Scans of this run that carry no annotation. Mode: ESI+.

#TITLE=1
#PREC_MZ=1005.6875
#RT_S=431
104.108 [12],
184.072 [23],
341.304 [13],
482.323 [8],
506.359 [5],
524.371 [100],
525.374 [24],
526.284 [6],
526.376 [7]

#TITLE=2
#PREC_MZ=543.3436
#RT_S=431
104.108 [16],
146.981 [11],
184.072 [6],
341.305 [20],
477.230 [4],
487.278 [100],
488.281 [10]

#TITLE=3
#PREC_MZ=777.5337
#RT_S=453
184.080 [4],
185.077 [1],
262.135 [1],
274.101 [1],
292.907 [1],
309.208 [1],
362.750 [1],
434.084 [1],
562.628 [1],
572.100 [1],
645.497 [1],
680.242 [1],
707.489 [1],
777.534 [100]

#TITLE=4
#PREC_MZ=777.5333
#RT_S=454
102.021 [1],
175.110 [1],
184.073 [3],
264.275 [1],
292.963 [1],
311.983 [1],
327.194 [1],
407.222 [1],
522.955 [1],
571.933 [1],
608.227 [1],
641.049 [1],
737.223 [1],
777.533 [100]

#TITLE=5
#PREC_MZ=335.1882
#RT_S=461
103.059 [8],
105.082 [9],
140.991 [10],
143.002 [11],
146.995 [9],
149.057 [9],
150.023 [8],
178.974 [9],
179.014 [8],
187.011 [12],
189.005 [28],
317.180 [63],
329.116 [11],
335.192 [100]

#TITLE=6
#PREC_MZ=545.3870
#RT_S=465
182.973 [4],
301.204 [4],
315.177 [4],
317.180 [79],
318.182 [8],
335.190 [100],
336.198 [11],
337.200 [6],
342.319 [5],
347.339 [4],
353.195 [4],
355.198 [4],
433.123 [4],
488.284 [4]

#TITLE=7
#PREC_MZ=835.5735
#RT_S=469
104.108 [1],
184.073 [4],
184.153 [1],
226.125 [1],
335.199 [1],
339.292 [1],
341.310 [1],
410.814 [1],
577.510 [1],
605.538 [1],
651.531 [1],
778.759 [1],
832.641 [1],
835.574 [100]

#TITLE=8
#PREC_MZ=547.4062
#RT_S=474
177.147 [4],
184.070 [3],
206.914 [4],
259.114 [3],
293.182 [26],
295.231 [4],
311.191 [86],
312.196 [20],
313.190 [7],
314.207 [3],
329.200 [100],
330.203 [21],
420.844 [3],
545.411 [5]

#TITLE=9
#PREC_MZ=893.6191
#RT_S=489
198.999 [2],
271.988 [2],
337.205 [2],
369.210 [2],
435.787 [2],
455.191 [2],
483.044 [2],
511.038 [2],
554.506 [2],
556.269 [2],
593.681 [2],
776.599 [2],
835.532 [2],
893.617 [100]

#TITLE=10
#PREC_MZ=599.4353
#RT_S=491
319.196 [27],
337.205 [100],
338.208 [19],
355.215 [22]

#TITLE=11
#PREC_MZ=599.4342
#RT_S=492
319.195 [19],
320.196 [6],
321.225 [3],
337.208 [100],
338.211 [14],
339.206 [3],
355.216 [27],
356.216 [4]

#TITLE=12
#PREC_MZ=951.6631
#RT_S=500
157.121 [1],
363.179 [2],
411.210 [1],
419.240 [2],
467.309 [1],
564.996 [1],
665.705 [1],
730.680 [1],
734.970 [2],
747.623 [1],
759.031 [1],
809.671 [1],
948.742 [1],
951.662 [100]

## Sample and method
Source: Homo sapiens
Mass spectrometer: maXis
Run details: extract: methanol-water (4:1); clinical group: healthy; method: positive ESI, C18 RP-UPLC, maXis Impact, 10 uL injection; material: breast milk
Repository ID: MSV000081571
